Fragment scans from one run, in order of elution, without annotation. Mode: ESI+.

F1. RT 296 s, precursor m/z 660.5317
88.1134 ... 8
102.1296 ... 4
125.0019 ... 3
184.0744 ... 31
366.3426 ... 4
443.3666 ... 25
519.4327 ... 7
519.4507 ... 9
545.4351 ... 9
545.4912 ... 2
555.4221 ... 5
573.4293 ... 22
660.5266 ... 100

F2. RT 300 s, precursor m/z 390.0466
88.1154 ... 44
100.1147 ... 8
271.9422 ... 12
348.2038 ... 16
355.2567 ... 9
355.2881 ... 100
373.3088 ... 18
373.3232 ... 5

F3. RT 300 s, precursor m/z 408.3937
71.0872 ... 3
113.1342 ... 3
149.0235 ... 100
167.0345 ... 13
261.1498 ... 3
279.1602 ... 10
391.2841 ... 54
391.3663 ... 3
408.3941 ... 24

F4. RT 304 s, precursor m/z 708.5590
104.1067 ... 1
162.9491 ... 1
184.0738 ... 4
184.0954 ... 3
185.0810 ... 1
227.2032 ... 11
262.2525 ... 1
284.2884 ... 2
301.1638 ... 2
318.3242 ... 1
413.2614 ... 2
414.2604 ... 2
503.4689 ... 2
517.4560 ... 5
517.4766 ... 5
519.4362 ... 1
593.5039 ... 5
593.5366 ... 3
646.4257 ... 3
691.5385 ... 1
708.5569 ... 100

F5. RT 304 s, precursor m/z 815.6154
122.1050 ... 3
184.0743 ... 37
185.0729 ... 8
339.2867 ... 14
340.2944 ... 27
361.2731 ... 6
362.2819 ... 12
413.2632 ... 100
503.4942 ... 7
626.5242 ... 26
635.5823 ... 10
672.5101 ... 10
735.5458 ... 24
780.5471 ... 7
815.6261 ... 55

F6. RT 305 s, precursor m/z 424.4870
59.0617 ... 4
88.1105 ... 1
88.1184 ... 1
89.0615 ... 2
100.1158 ... 1
133.0854 ... 3
133.1021 ... 1
149.0346 ... 1
165.0897 ... 2
166.0966 ... 1
198.1240 ... 1
206.1959 ... 1
239.1483 ... 18
240.1673 ... 1
273.1682 ... 1
323.2222 ... 2
325.2908 ... 3
325.3226 ... 1
337.2264 ... 1
407.3083 ... 1
407.3364 ... 10
407.3961 ... 1
424.4892 ... 100

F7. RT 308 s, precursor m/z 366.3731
88.1135 ... 30
201.0471 ... 11
223.1030 ... 3
279.0943 ... 59
282.1843 ... 5
284.2959 ... 39
324.2046 ... 4
366.3730 ... 100

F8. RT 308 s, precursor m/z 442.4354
58.8906 ... 2
59.0631 ... 63
88.1138 ... 8
100.1141 ... 3
102.1294 ... 3
165.0903 ... 2
384.3015 ... 3
384.3264 ... 3
424.3801 ... 3
442.4373 ... 100

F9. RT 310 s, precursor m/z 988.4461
88.1133 ... 10
517.4900 ... 2
518.4687 ... 2
518.4890 ... 5
609.4433 ... 4
888.4112 ... 3
901.3839 ... 4
928.3787 ... 3
928.4067 ... 4
928.4702 ... 23
930.5818 ... 5
944.4237 ... 12
950.4394 ... 6
952.4955 ... 3
988.4451 ... 100

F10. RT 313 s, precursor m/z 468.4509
59.0640 ... 26
88.1138 ... 12
89.0617 ... 12
89.0694 ... 3
133.0863 ... 12
177.1029 ... 6
177.1172 ... 5
180.1717 ... 3
195.1119 ... 3
221.1393 ... 5
283.1746 ... 100
367.1951 ... 2
381.2200 ... 2
450.3495 ... 3
451.3599 ... 24
468.4537 ... 25

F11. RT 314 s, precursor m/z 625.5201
131.0898 ... 1
265.2478 ... 1
269.2243 ... 1
339.2921 ... 10
393.2975 ... 1
495.3886 ... 1
495.4066 ... 1
521.2598 ... 1
623.5150 ... 1
625.5164 ... 100

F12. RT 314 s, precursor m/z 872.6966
184.0739 ... 8
367.2006 ... 1
457.2057 ... 2
503.1844 ... 10
573.4922 ... 1
575.5009 ... 1
599.4905 ... 1
601.5284 ... 1
616.5693 ... 1
634.5665 ... 1
687.5422 ... 2
687.6216 ... 3
687.6723 ... 1
785.4283 ... 3
785.4485 ... 6
785.4939 ... 1
796.6303 ... 5
809.6818 ... 1
812.4710 ... 1
812.5096 ... 1
814.6420 ... 1
855.7518 ... 1
872.7031 ... 100

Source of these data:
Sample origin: Mus musculus
Study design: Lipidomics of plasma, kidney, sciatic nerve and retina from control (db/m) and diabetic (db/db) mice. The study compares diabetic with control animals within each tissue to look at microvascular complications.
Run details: health: diabetic; genotype: db/db; material: sciatic nerve; enos background: +/+
Dataset: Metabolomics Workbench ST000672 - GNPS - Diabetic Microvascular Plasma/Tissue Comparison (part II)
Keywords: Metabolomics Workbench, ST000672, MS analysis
